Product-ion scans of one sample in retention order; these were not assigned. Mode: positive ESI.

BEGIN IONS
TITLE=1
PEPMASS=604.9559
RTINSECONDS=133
215.1003 5
261.1067 7
277.1044 6
295.1528 6
337.1000 8
346.1466 5
365.1361 18
366.1295 6
422.2053 9
454.2386 6
485.7238 8
494.2413 7
494.7550 5
544.6251 5
547.2545 6
598.8564 6
602.2621 6
604.9570 100
END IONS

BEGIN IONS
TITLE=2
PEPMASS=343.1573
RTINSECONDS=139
105.0326 32
106.0353 5
110.0339 4
119.0432 4
138.0318 4
140.0527 5
146.0494 4
155.1068 4
163.0739 100
164.0805 9
181.0483 15
192.0832 4
201.1231 4
209.1470 4
213.1279 4
229.1105 4
270.0096 5
341.2614 5
END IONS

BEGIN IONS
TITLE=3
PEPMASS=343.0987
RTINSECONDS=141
105.0325 72
106.0384 19
163.0746 100
164.0756 20
181.0469 39
182.0421 6
185.1643 8
200.0656 6
231.1190 6
234.9888 6
246.0885 6
284.1361 6
301.2155 6
307.1344 6
323.0709 6
325.1235 8
341.1508 6
343.0995 6
END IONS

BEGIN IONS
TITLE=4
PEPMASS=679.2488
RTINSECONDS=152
105.0305 5
129.0657 7
152.0590 6
225.0390 9
334.1666 6
337.1038 48
338.1063 9
339.1175 6
365.1334 100
366.1374 18
367.1342 7
389.6576 6
454.9420 5
501.3098 6
508.1660 5
544.1843 5
546.1757 7
608.4449 7
END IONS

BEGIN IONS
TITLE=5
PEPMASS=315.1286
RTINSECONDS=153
105.0314 26
106.0354 8
123.0468 11
149.0586 100
149.0900 6
150.0626 10
151.0555 6
159.0011 7
167.0654 8
169.1198 6
177.0901 25
205.1268 7
211.0735 8
218.0583 7
267.1392 6
279.1304 10
297.1018 6
313.1601 8
END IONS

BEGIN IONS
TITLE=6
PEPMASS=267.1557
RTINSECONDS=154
99.0464 5
123.0790 5
143.0852 5
157.0803 8
171.0800 6
185.1156 7
189.1243 6
197.0834 5
207.0994 8
209.1129 9
216.0724 6
231.1223 17
249.1116 37
249.1494 13
250.1143 10
265.1016 6
265.1390 35
267.1541 100
END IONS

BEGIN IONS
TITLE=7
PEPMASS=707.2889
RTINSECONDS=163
123.0503 9
129.0995 7
180.0924 10
245.0821 7
246.1446 8
277.1386 7
329.1883 7
343.1567 7
365.1355 100
366.1370 27
368.1501 7
383.1660 8
426.1358 7
430.5015 8
446.6515 7
459.7080 8
567.7343 7
641.2271 7
END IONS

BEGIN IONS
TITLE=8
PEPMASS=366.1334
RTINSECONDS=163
95.0860 5
127.0678 5
131.0906 6
137.0594 7
138.0622 7
148.0504 5
162.0641 6
173.1275 6
179.1060 6
209.1125 6
236.1363 22
249.0792 6
249.1011 6
276.7946 6
291.1326 6
299.6785 6
318.1866 6
366.1372 100
END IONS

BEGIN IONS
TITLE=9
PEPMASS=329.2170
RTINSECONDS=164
105.0329 21
133.0657 9
149.0581 100
151.0755 13
153.0978 10
175.1160 10
177.0498 9
207.0860 9
208.0874 10
211.0721 12
239.0351 9
240.1368 9
253.0840 14
286.2845 12
286.9548 9
287.1269 16
302.0936 10
329.2171 49
END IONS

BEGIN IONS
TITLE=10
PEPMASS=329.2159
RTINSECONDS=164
95.0880 8
105.0333 17
137.0595 12
149.0587 95
155.1083 8
158.0905 9
163.0725 8
175.0740 10
175.1192 8
199.0729 8
211.0705 9
251.1784 9
275.1931 8
277.1156 9
286.2808 10
287.1256 13
327.1543 13
329.2158 100
END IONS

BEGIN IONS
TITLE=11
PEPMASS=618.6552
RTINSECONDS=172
110.0727 17
111.0729 15
129.1009 39
175.0703 15
199.0710 20
252.0344 15
283.1084 15
305.1362 16
307.1508 17
355.1523 17
428.1662 21
455.1714 18
546.6734 18
577.2700 18
596.3973 18
613.3456 18
615.0297 19
618.6545 100
END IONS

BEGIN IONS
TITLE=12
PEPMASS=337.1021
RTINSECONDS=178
123.0812 4
124.0426 4
136.1185 4
137.0642 4
143.0924 4
163.0730 4
189.0669 6
205.0585 5
209.0723 3
233.0575 4
244.0922 4
245.1320 4
280.1189 4
284.1496 5
285.1525 4
328.1545 5
335.2086 4
337.1028 100
END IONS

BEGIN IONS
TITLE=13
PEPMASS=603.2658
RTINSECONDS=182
153.0196 5
165.0211 5
209.0480 10
215.0595 3
227.0586 40
228.0636 6
245.0680 36
246.0765 7
263.0789 20
265.1396 5
307.1461 6
337.1053 4
365.1339 15
413.1792 6
415.1642 100
416.1653 20
417.1653 8
433.1720 5
END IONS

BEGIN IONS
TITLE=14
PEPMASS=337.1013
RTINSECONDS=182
94.0401 3
100.0482 3
134.0734 3
137.0596 5
156.0765 3
163.1366 3
189.0396 3
195.0540 3
205.0870 3
227.1302 3
266.1602 3
271.0856 3
303.1739 3
318.0343 3
335.1453 5
335.1823 11
335.2227 5
337.1028 100
END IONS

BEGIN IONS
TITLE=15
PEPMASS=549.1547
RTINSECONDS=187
115.9596 10
149.0827 11
164.0876 11
181.0489 10
185.0805 14
337.1043 21
343.0905 11
347.1533 11
370.2092 12
391.1425 13
410.1110 12
489.2485 11
508.9849 11
517.9968 12
526.9896 24
537.9872 11
547.1749 14
549.1575 100
END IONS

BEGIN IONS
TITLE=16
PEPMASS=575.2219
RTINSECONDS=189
160.9877 4
179.0005 4
233.0739 13
245.0698 4
247.1314 4
260.1151 4
267.0515 8
282.1291 4
287.0649 6
327.1512 4
365.1346 100
366.1351 27
367.1412 10
368.1542 4
381.0421 10
381.1104 4
484.2002 4
572.2155 4
END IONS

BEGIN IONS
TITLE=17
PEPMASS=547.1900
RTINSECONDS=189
110.0381 4
153.0561 7
181.0501 18
182.0529 7
185.0770 6
233.0776 14
234.0816 5
293.2091 5
305.0822 4
335.1497 8
335.1838 11
336.2133 5
337.1031 100
338.1059 39
339.1107 9
343.1005 9
344.1010 7
369.1123 6
END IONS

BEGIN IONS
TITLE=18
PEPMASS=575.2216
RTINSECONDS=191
107.0492 4
133.0617 5
179.0022 6
197.0083 4
215.0157 4
233.0762 13
234.0875 4
327.1590 4
337.0975 4
363.1283 7
363.1742 6
365.0364 5
365.1349 100
366.1358 41
367.0296 7
367.1425 8
381.0503 12
382.0526 5
END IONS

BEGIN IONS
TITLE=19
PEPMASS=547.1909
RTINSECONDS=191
153.0539 4
155.0685 4
181.0483 39
182.0493 11
185.0778 7
186.0841 5
199.0584 6
211.0951 3
233.0769 8
241.0710 3
325.0881 4
337.1018 100
338.1057 14
339.1255 5
343.1031 14
517.9830 3
527.0030 3
538.5035 3
END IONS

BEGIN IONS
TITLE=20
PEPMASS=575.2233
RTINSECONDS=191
168.0922 3
189.1324 3
233.0762 20
249.0342 4
296.1371 3
327.1548 6
341.0900 3
345.1447 3
363.0300 7
363.1053 3
365.1343 100
366.1370 28
367.2140 4
369.0776 3
380.0783 3
503.9706 4
524.0049 4
537.3370 3
END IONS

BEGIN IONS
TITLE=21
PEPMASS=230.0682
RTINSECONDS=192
105.0323 46
106.0355 4
132.0460 2
149.0583 100
150.0605 14
160.9871 6
177.1635 2
178.9990 6
197.0148 4
207.0493 3
211.0941 53
212.0977 15
212.1421 3
213.0917 3
215.0167 5
220.0857 2
228.1393 3
230.0692 39
END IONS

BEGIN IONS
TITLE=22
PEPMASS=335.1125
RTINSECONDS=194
105.0314 63
106.0456 22
136.0767 24
143.1018 24
149.0604 61
150.0619 26
160.9879 23
215.0186 36
230.0692 100
240.0905 25
251.0976 23
256.1254 24
267.0493 40
267.0773 25
285.0618 25
299.1762 23
315.0875 25
319.1915 23
END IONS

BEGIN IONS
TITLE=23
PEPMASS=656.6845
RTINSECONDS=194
99.0425 8
181.0508 17
217.0828 10
227.1015 12
229.0742 12
284.1327 8
337.1047 11
343.1012 11
352.1796 8
365.1323 10
436.1798 8
472.7365 9
594.8344 8
610.2361 9
630.4737 9
633.3424 10
637.5723 9
656.6877 100
END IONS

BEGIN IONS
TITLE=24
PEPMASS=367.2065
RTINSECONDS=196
95.0472 3
114.1212 3
151.0726 3
182.1145 2
195.0951 2
243.0954 4
246.0979 3
251.1247 9
278.9986 2
285.1860 2
309.1597 5
318.0660 2
331.1953 3
339.1797 2
365.1339 100
365.1935 8
365.2321 4
367.2050 23
END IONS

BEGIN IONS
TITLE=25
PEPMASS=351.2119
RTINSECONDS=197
97.0248 6
113.1378 7
167.0693 6
183.0925 6
195.1373 7
197.0109 7
207.1049 6
224.1452 6
227.1046 6
257.0969 6
308.2086 7
333.1985 13
334.2293 7
336.0710 6
341.1012 7
349.1610 19
349.1951 24
351.2126 100
END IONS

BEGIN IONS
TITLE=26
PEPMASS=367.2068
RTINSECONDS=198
243.0994 3
251.1245 16
286.1505 3
293.1341 3
309.1680 5
310.1691 3
365.1347 100
365.1932 11
367.2064 29
END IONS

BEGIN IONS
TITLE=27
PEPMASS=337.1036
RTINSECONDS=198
119.0866 3
130.0728 3
151.0922 3
160.9902 3
171.0021 3
189.1298 4
190.9991 3
193.1345 4
202.0744 3
206.0961 4
219.0989 3
259.0993 3
263.0379 3
282.0488 3
291.0682 3
294.0744 3
335.1799 24
337.1029 100
END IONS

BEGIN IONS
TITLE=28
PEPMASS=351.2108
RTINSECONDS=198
105.0351 6
105.0713 7
126.0613 6
145.0683 6
171.0359 7
211.0952 6
234.0602 6
235.0950 7
258.0925 7
281.1314 6
291.1530 6
293.1307 6
315.0664 6
332.2767 6
333.2012 10
349.1644 17
349.1960 14
351.2110 100
END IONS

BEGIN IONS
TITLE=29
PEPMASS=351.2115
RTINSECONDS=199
99.0425 5
103.0534 5
130.0048 6
134.9889 6
175.1108 5
196.0660 5
215.1149 6
223.0600 5
235.0949 14
283.1049 6
293.1323 11
294.1460 6
307.1439 8
332.2187 5
347.1793 5
349.1571 12
349.2004 19
351.2134 100
END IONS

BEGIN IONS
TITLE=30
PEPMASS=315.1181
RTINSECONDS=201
105.0329 13
107.0479 7
139.1061 3
149.0584 49
150.0602 9
177.0898 12
177.1610 3
211.0742 14
225.0889 6
226.0990 3
232.1539 4
237.0903 5
267.1912 3
279.1378 23
280.1398 4
298.1503 5
313.1605 100
313.2086 6
END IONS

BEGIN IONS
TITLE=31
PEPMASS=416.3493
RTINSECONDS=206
97.0601 8
98.0971 22
105.0347 10
121.0692 8
125.0611 9
127.1194 8
141.9626 9
151.1118 8
179.0715 8
252.1606 8
286.0733 10
303.1753 8
343.2528 10
358.0920 8
380.2415 9
381.2050 8
383.2502 9
416.3507 100
END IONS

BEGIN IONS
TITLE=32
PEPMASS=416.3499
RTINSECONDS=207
93.0595 5
98.0947 10
123.0835 4
128.0716 7
129.1110 5
137.0968 4
145.0995 4
197.0138 7
225.1107 5
233.0698 5
249.1400 5
301.2088 5
366.0972 5
379.2493 5
380.2610 5
381.1881 5
401.2198 8
416.3492 100
END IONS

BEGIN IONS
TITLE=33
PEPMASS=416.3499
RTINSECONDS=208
98.0951 5
106.0744 5
111.0142 5
151.1362 5
207.0992 5
222.0784 5
246.1346 5
255.0640 6
329.2108 5
361.1780 5
361.2366 7
364.2659 5
370.0603 5
373.0840 5
399.2489 5
401.2153 12
411.9372 5
416.3527 100
END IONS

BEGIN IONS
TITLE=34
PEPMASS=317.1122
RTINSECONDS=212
105.0329 25
149.0583 100
150.0631 18
168.9957 7
176.9996 6
177.0910 21
178.1005 8
182.9930 9
183.1006 10
185.1319 6
194.0861 6
217.0349 7
217.0642 8
229.0894 7
277.1421 8
291.0406 14
300.0918 7
317.1143 39
END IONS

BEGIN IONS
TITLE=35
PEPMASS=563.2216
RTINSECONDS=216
137.0549 7
147.0796 6
176.0830 7
196.1141 7
199.1431 7
208.1190 7
225.0928 6
229.0744 6
249.1086 21
250.1071 11
251.1591 6
256.1065 7
267.1620 6
329.1981 8
337.1037 100
338.1065 20
365.1328 8
509.9964 7
END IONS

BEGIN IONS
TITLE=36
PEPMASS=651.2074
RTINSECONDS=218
125.0610 4
197.1281 6
307.1376 5
307.1833 6
337.1018 100
337.1873 5
338.1063 21
338.9529 6
339.1097 12
344.2516 5
366.1383 6
375.7268 5
403.9662 5
421.2539 5
441.2646 5
446.2569 5
570.5663 5
648.1230 5
END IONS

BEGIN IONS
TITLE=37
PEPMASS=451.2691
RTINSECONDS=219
152.9872 10
205.0500 10
227.1256 13
265.1542 10
267.1132 11
308.0864 10
347.0942 12
359.2516 11
363.6590 10
366.7326 10
393.2294 14
431.2074 13
435.2802 12
436.2631 12
441.7032 19
449.2156 19
449.2516 22
451.2646 100
END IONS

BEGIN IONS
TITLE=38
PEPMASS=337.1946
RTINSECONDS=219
91.0508 12
116.0578 10
137.0944 11
138.0996 11
141.1087 9
155.0771 11
159.0738 10
178.1176 10
190.8947 10
195.0567 11
211.1183 10
264.0966 9
279.1215 9
319.1769 12
323.0853 13
335.1877 30
335.2150 28
337.1992 100
END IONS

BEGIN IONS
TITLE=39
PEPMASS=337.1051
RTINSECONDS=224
91.0508 2
109.1058 2
120.0781 3
121.0648 2
157.1190 2
166.0827 3
171.1036 2
189.0725 2
211.1415 3
215.0596 2
257.0683 2
259.1701 2
285.1963 2
291.1464 2
296.1271 3
327.1182 3
335.1810 23
337.1036 100
END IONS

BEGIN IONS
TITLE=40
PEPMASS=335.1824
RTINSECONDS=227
105.0305 5
107.0368 3
143.0924 3
149.0581 14
150.0651 16
187.0711 3
216.0548 3
221.1578 3
233.0757 4
234.2244 3
245.1631 3
259.1411 3
272.0651 3
282.0688 3
289.1549 3
303.0782 5
333.1608 7
335.1820 100
END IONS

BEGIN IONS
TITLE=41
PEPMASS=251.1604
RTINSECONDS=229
93.0671 4
95.0841 6
105.0338 6
121.0604 4
147.1181 5
164.0723 5
165.0926 5
191.1035 5
194.1083 5
203.0449 5
222.0990 5
231.0979 4
233.0150 5
233.1607 6
240.1152 6
249.1438 24
251.1591 100
END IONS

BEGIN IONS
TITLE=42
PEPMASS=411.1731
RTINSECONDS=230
91.0565 4
93.0728 4
133.1014 7
147.1205 4
209.1462 4
217.0827 100
218.0850 20
223.0832 8
223.1580 4
235.0924 4
236.0903 4
280.1189 4
305.0621 4
351.1469 4
374.2522 4
375.2760 4
409.2152 5
409.2521 4
END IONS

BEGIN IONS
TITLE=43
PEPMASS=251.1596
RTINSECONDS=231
105.0346 6
116.9957 6
124.0736 6
127.1081 6
165.0874 6
179.0014 6
185.0399 8
191.0815 7
197.0164 8
207.1735 6
219.0782 7
232.0751 9
233.0332 6
233.1060 7
233.1549 6
241.0805 8
249.1449 21
251.1595 100
END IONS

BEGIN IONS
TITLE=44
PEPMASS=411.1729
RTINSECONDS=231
139.0709 6
140.9859 5
143.1052 10
149.0949 5
167.0654 5
185.0832 7
187.1010 5
196.0743 6
212.1335 6
217.0824 100
218.0847 7
251.0567 7
260.1727 7
299.1866 6
389.1280 7
409.2124 10
409.2554 8
411.1711 15
END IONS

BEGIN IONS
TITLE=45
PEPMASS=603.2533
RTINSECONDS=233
131.0837 5
143.0899 5
145.0994 5
184.1106 5
205.1181 5
216.0255 5
261.1089 17
262.1155 8
271.1868 5
364.1327 5
365.1357 100
365.1876 8
366.1392 33
367.1350 9
419.2443 6
446.2355 5
482.5300 5
583.1960 7
END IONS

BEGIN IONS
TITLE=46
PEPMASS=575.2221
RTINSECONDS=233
105.0672 5
125.0943 5
167.0679 5
197.0079 8
225.1462 5
229.0742 5
256.0967 5
261.1084 35
262.1112 7
275.1628 7
297.0786 5
337.1037 100
338.1024 29
339.1143 9
365.1324 15
383.1504 6
523.3543 6
538.3374 8
END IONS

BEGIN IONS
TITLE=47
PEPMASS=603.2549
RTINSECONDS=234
100.1098 6
106.0375 11
147.1181 7
177.0895 7
205.0812 7
255.1591 8
261.1098 20
306.8975 6
323.1853 7
329.1853 7
363.1888 9
365.1342 100
366.1388 28
367.1369 8
403.8861 7
490.2825 6
522.7453 9
599.6885 7
END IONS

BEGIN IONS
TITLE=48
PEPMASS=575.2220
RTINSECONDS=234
100.9690 9
118.0734 10
141.0709 10
187.1146 10
194.0889 9
217.1228 11
227.0357 15
235.1168 9
261.1115 29
289.1887 11
305.1747 11
335.1778 14
337.1036 100
338.1055 27
365.1341 16
382.8860 11
399.3797 9
401.1140 10
END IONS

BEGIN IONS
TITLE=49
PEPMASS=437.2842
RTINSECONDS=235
119.0909 9
120.0802 8
132.0598 8
162.0996 7
207.0047 10
227.1166 8
235.0863 8
265.1412 9
288.2192 8
307.1937 8
326.1695 8
374.1753 8
395.1003 8
405.1537 8
434.7237 10
435.2317 33
435.2741 18
437.2835 100
END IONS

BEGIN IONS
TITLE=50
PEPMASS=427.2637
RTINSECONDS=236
99.0425 9
105.0305 9
137.0548 9
153.0879 16
176.1172 9
179.1299 9
181.0830 10
187.0766 9
221.0838 10
234.0682 10
316.0693 10
324.1368 18
348.1764 9
367.1399 11
395.2370 10
396.1480 10
425.2529 11
427.2637 100
END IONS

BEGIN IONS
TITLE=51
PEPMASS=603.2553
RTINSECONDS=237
105.0651 4
178.1467 3
181.0829 3
183.1435 3
187.0900 3
241.0570 3
261.1087 36
262.1091 7
313.0263 3
323.0994 3
365.1338 100
365.4352 4
366.1395 21
367.1396 3
431.2484 3
432.2233 3
516.7982 4
517.6890 3
END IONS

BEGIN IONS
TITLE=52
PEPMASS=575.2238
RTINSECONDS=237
133.0646 4
179.0027 4
229.1516 4
261.1075 36
262.1128 13
263.0700 4
263.1248 4
334.1746 5
336.1109 4
336.2276 5
337.1026 100
337.1840 6
338.1064 39
340.0567 8
358.0723 6
505.3507 4
521.3505 6
548.3289 4
END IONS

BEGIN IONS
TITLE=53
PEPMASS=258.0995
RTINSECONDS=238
105.0329 56
106.0363 4
117.0860 3
160.9911 4
163.0743 100
164.0778 19
179.0008 3
197.0085 4
239.1267 37
240.1299 10
241.1334 3
258.1000 33
END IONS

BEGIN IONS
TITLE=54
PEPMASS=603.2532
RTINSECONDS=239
131.0837 3
133.0647 3
163.0740 4
183.1112 3
261.1079 28
291.1256 3
365.1345 100
366.1386 20
367.1378 7
369.2256 3
385.1231 3
409.9137 3
476.2748 3
518.3000 4
549.3165 3
568.1561 3
570.8463 3
600.5574 4
END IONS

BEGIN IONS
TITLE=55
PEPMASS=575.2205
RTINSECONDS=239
137.0585 5
163.1060 4
166.1338 4
180.1451 5
227.0566 4
227.1315 4
227.1645 4
241.0804 4
261.1071 36
262.1135 10
337.1026 100
338.1079 23
340.0728 15
358.0787 10
366.1578 6
381.0985 6
452.8114 4
503.3483 5
END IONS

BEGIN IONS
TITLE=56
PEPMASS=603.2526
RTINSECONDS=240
155.1093 3
169.1042 3
189.0423 2
189.1325 2
193.0599 2
198.0083 2
224.1273 3
243.1346 3
261.1088 23
262.1148 6
307.1239 3
356.0931 3
365.1353 100
366.1371 33
367.1387 7
417.1872 2
431.1289 2
551.2474 3
END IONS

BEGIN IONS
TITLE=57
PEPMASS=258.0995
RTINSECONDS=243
105.0326 20
117.0897 16
163.0743 100
164.0775 15
165.0809 2
178.9993 5
197.0115 4
197.0823 5
206.0886 3
215.0179 3
239.1270 85
240.1301 21
241.1292 4
258.1006 67
END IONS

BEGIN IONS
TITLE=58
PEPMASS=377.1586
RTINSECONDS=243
105.0331 4
145.0698 3
160.9903 7
163.0722 2
178.9984 5
189.1298 3
191.0557 2
197.0084 5
197.0811 3
215.0215 2
258.1003 100
259.1049 9
260.0967 4
277.0701 4
295.0862 8
313.0931 3
END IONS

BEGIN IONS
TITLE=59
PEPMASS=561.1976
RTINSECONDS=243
160.9931 33
179.0029 21
197.0130 42
215.0217 39
216.0285 11
252.1163 12
261.1069 27
262.1058 18
277.0729 13
323.0779 100
324.0814 25
341.0895 79
342.1024 14
349.1826 11
440.7510 11
489.3644 12
515.1991 22
517.2014 13
END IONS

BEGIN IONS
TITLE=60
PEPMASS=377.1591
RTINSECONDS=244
105.0317 6
111.0833 5
112.0787 5
119.0866 5
160.9902 13
163.1136 5
171.0358 7
171.0696 5
179.0018 9
197.0092 7
197.0835 10
257.1064 5
258.1005 100
259.1069 12
260.1002 8
277.0746 10
295.0846 18
375.1758 5
END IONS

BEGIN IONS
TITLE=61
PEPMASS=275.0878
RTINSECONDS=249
98.1068 6
120.0801 6
121.0988 6
125.0921 6
133.1013 11
135.0812 6
149.0681 7
153.1346 5
160.9649 5
161.1289 6
188.0812 7
206.0646 6
214.0837 6
230.0441 6
249.2140 6
258.2456 11
265.1119 6
275.0869 100
END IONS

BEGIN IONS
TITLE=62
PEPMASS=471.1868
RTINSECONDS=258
131.0062 9
131.0813 9
157.1038 9
181.1230 9
209.0476 52
210.1630 10
213.1086 16
227.0537 14
227.1211 10
245.0693 17
261.1103 14
263.0796 9
271.0754 11
295.1866 9
417.2576 13
420.2747 9
469.2097 10
471.1889 100
END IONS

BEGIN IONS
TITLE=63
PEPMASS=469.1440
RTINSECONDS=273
96.0871 3
119.0841 3
123.0813 4
193.1151 3
211.1240 3
225.1016 4
229.0773 4
239.2349 4
243.0539 4
256.1191 3
259.0835 4
261.1077 4
267.1579 6
282.1756 3
399.2645 4
466.2485 10
467.2668 7
469.1448 100
END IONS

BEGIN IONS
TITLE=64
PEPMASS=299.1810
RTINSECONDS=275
105.0323 9
121.0990 17
123.0106 10
125.0943 10
127.1148 10
153.1273 10
163.0070 10
177.0920 16
178.1027 10
221.0838 10
248.9819 10
252.1163 9
254.9115 10
257.2426 15
261.2288 11
276.2615 17
297.1668 13
299.1794 100
END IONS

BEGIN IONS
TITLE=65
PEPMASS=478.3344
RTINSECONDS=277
109.0974 5
151.0702 5
163.0730 4
211.1299 9
227.1256 5
241.0713 5
273.1583 6
277.1487 4
298.2741 7
316.2836 40
317.2863 20
320.1797 4
358.2086 5
359.2945 4
435.2836 4
475.2587 5
476.2720 7
478.3372 100
END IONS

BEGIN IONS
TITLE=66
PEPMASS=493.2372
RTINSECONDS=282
131.0838 5
135.0756 5
143.1090 5
145.1019 6
163.0705 7
175.1398 5
189.0833 6
209.0464 5
211.1288 5
225.1613 5
261.1453 5
287.1536 5
310.2083 5
323.1353 5
337.1617 5
375.1604 7
455.2502 6
493.2381 100
END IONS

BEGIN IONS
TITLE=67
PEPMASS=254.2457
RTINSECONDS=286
105.0346 8
121.0964 7
145.1018 7
148.9880 9
163.0738 21
185.0101 6
185.0480 7
186.1069 7
193.0985 7
214.1070 6
222.1167 7
224.2371 11
234.1087 7
235.1291 6
237.1483 8
241.0927 8
247.1406 8
254.2461 100
END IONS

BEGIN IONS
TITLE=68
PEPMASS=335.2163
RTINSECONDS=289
105.0355 4
106.0360 3
111.0812 3
149.0576 10
150.0618 8
156.1088 3
177.0102 3
177.0843 3
221.9420 3
223.0868 3
259.1028 3
270.0292 3
285.0854 3
301.1604 3
316.2834 5
326.1551 3
333.1966 7
335.2188 100
END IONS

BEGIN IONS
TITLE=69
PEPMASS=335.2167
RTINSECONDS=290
123.0768 6
132.9340 8
138.1019 6
149.0566 10
149.1313 7
150.0641 17
200.1374 7
244.2114 6
276.3185 6
285.0417 6
295.1846 7
308.1980 7
316.2795 9
317.1660 12
321.3115 6
326.6758 8
333.2036 31
335.2166 100
END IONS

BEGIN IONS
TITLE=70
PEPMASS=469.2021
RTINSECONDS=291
92.0590 6
95.0879 5
107.0841 6
109.0911 5
128.0670 6
131.0928 6
148.1167 6
175.0213 7
228.1784 7
251.1291 6
307.1273 6
307.1634 7
321.6537 5
347.1792 6
387.1968 5
409.1807 11
424.7130 6
469.2026 100
END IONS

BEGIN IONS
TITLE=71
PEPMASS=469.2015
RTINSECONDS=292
93.0651 8
103.0539 8
105.0684 8
119.0475 9
233.0761 12
235.1015 8
235.1411 8
284.9611 8
285.1424 12
293.1817 10
349.1619 9
409.1787 13
410.1794 14
411.1925 8
435.2735 13
464.8762 10
467.2626 11
469.2038 100
END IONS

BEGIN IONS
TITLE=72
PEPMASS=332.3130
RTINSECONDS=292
95.0872 7
105.0336 25
106.0341 9
134.0688 8
149.0584 100
150.0609 11
162.9486 7
183.0924 7
219.1076 7
233.1485 7
266.1748 7
291.2038 6
295.9969 7
312.1476 6
313.1354 7
327.2101 7
330.2357 8
332.3153 56
END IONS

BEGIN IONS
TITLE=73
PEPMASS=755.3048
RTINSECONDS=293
95.0506 8
101.0589 11
117.0662 8
121.0997 10
145.0635 10
167.0808 13
253.1602 19
254.1597 10
290.1158 10
331.1794 9
346.1723 9
351.7133 10
471.2809 9
574.8719 8
612.1235 11
751.4291 8
753.3950 9
755.3088 100
END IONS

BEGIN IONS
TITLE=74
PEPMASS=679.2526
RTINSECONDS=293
159.1113 8
164.1130 8
183.1005 7
193.1056 8
227.1255 7
238.1414 7
239.1396 7
249.1199 7
337.1028 54
339.1003 10
365.1342 100
366.1355 28
367.2123 8
527.3829 8
587.1062 8
619.3014 8
652.0818 8
661.3954 13
END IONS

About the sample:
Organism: Homo sapiens
Acquired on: maXis
Material: skin swab
Title: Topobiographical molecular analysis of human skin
